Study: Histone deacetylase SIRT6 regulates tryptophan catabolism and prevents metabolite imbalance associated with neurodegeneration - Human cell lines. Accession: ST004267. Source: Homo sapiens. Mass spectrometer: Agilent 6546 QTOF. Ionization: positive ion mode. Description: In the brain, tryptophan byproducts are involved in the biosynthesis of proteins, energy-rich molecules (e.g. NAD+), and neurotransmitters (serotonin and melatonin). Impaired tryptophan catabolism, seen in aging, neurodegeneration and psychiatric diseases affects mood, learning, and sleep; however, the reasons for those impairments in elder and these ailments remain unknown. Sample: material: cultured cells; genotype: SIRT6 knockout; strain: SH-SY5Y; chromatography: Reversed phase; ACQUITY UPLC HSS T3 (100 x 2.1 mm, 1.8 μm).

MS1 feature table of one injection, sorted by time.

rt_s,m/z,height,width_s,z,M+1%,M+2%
106,320.090,1.7e4,5,-,-,-
107,368.028,1.1e5,8,1,14,11
107,185.032,7.2e4,13,-,-,-
107,903.013,5.1e4,9,1,29,-
107,211.068,4.0e4,9,-,-,-
107,205.136,3.8e4,6,-,-,-
107,697.093,3.1e4,5,-,-,-
107,241.079,2.8e4,8,-,-,-
107,119.083,2.6e4,10,-,-,-
107,219.097,2.5e4,8,-,-,-
107,132.987,2.2e4,13,-,-,-
107,513.138,2.2e4,5,-,-,-
107,179.048,1.7e4,6,-,-,-
108,527.102,1.2e5,5,-,-,-
108,549.084,9.8e4,5,-,-,-
108,610.026,8.1e4,5,1,20,-
108,859.049,6.2e4,8,1,31,16
108,881.031,6.0e4,8,1,34,19
108,251.069,2.8e4,6,-,-,-
108,119.097,2.2e4,10,-,-,-
108,803.056,1.8e4,5,-,-,-
109,316.938,1.2e5,5,-,-,-
109,588.045,1.2e5,5,1,23,-
109,252.972,9.4e4,5,-,-,-
109,134.045,7.6e4,21,-,-,-
109,229.154,7.4e4,5,-,-,-
109,376.058,7.0e4,5,-,-,-
109,310.112,6.8e4,5,-,-,-
109,241.154,6.4e4,5,-,-,-
109,158.045,5.9e4,5,-,-,-
109,277.977,5.6e4,5,-,-,-
109,765.974,4.7e4,6,-,-,-
109,787.956,4.4e4,6,-,-,-
109,318.935,4.1e4,5,-,-,-
109,274.954,4.1e4,5,-,-,-
109,262.128,3.8e4,4,-,-,-
109,299.959,3.8e4,5,-,-,-
109,374.897,3.7e4,5,-,-,-
109,235.993,3.5e4,8,-,-,-
109,667.985,3.4e4,5,-,-,-
109,809.938,3.3e4,8,-,-,-
109,743.992,3.3e4,8,-,-,-
109,147.085,3.0e4,15,-,-,-
109,242.001,2.8e4,5,-,-,-
111,230.095,6.8e4,8,-,-,-
111,175.108,5.8e4,6,-,-,-
111,132.065,5.4e4,13,-,-,-
111,172.040,4.4e4,5,-,-,-
111,133.032,4.3e4,5,-,-,-
111,184.082,3.4e4,16,-,-,-
111,134.117,1.7e4,5,-,-,-
111,779.081,1.7e4,6,-,-,-
112,153.100,8.1e4,6,-,-,-
112,247.128,5.9e4,5,-,-,-
112,525.061,5.0e4,4,-,-,-
112,313.074,4.4e4,4,-,-,-
112,305.904,3.4e4,5,-,-,-
112,252.077,1.9e4,6,-,-,-
112,409.842,1.9e4,5,-,-,-
113,472.000,1.4e5,8,1,13,-
113,382.996,1.3e5,5,-,-,-
113,286.027,1.1e5,4,-,-,-
113,168.006,1.0e5,5,-,-,-
113,291.927,1.0e5,5,-,-,-
113,539.046,1.0e5,4,-,-,-
113,211.987,9.5e4,5,-,-,-
113,517.064,9.4e4,5,-,-,-
113,702.990,9.1e4,6,1,22,-
113,495.082,8.7e4,5,-,-,-
113,410.004,8.4e4,6,1,13,-
113,247.016,7.7e4,4,-,-,-
113,561.028,7.1e4,4,-,-,-
113,724.972,6.9e4,8,-,-,-
113,493.982,6.7e4,9,-,-,-
113,347.889,6.5e4,5,-,-,-
113,440.955,6.2e4,5,-,-,-
113,349.886,6.0e4,5,-,-,-
113,623.023,6.0e4,5,-,-,-
113,194.958,5.9e4,5,-,-,-
113,681.007,5.6e4,8,-,-,-
113,746.954,5.5e4,8,-,-,-
113,250.920,5.4e4,8,-,-,-
113,247.946,4.9e4,5,-,-,-
113,189.987,4.8e4,5,-,-,-
113,601.042,4.6e4,5,-,-,-
113,645.006,4.6e4,5,-,-,-
113,264.045,4.6e4,4,-,-,-
113,84.044,4.5e4,8,-,-,-
113,384.993,4.5e4,5,-,-,-
113,403.996,4.5e4,6,-,-,-
113,252.917,4.1e4,5,-,-,-
113,442.952,4.0e4,5,-,-,-
113,407.845,3.7e4,5,-,-,-
113,242.063,3.4e4,4,-,-,-
113,341.011,3.3e4,5,-,-,-
113,467.962,3.1e4,6,-,-,-
113,308.878,3.1e4,5,-,-,-
113,405.847,3.0e4,5,-,-,-
113,551.940,2.6e4,8,-,-,-
113,150.977,2.6e4,5,-,-,-
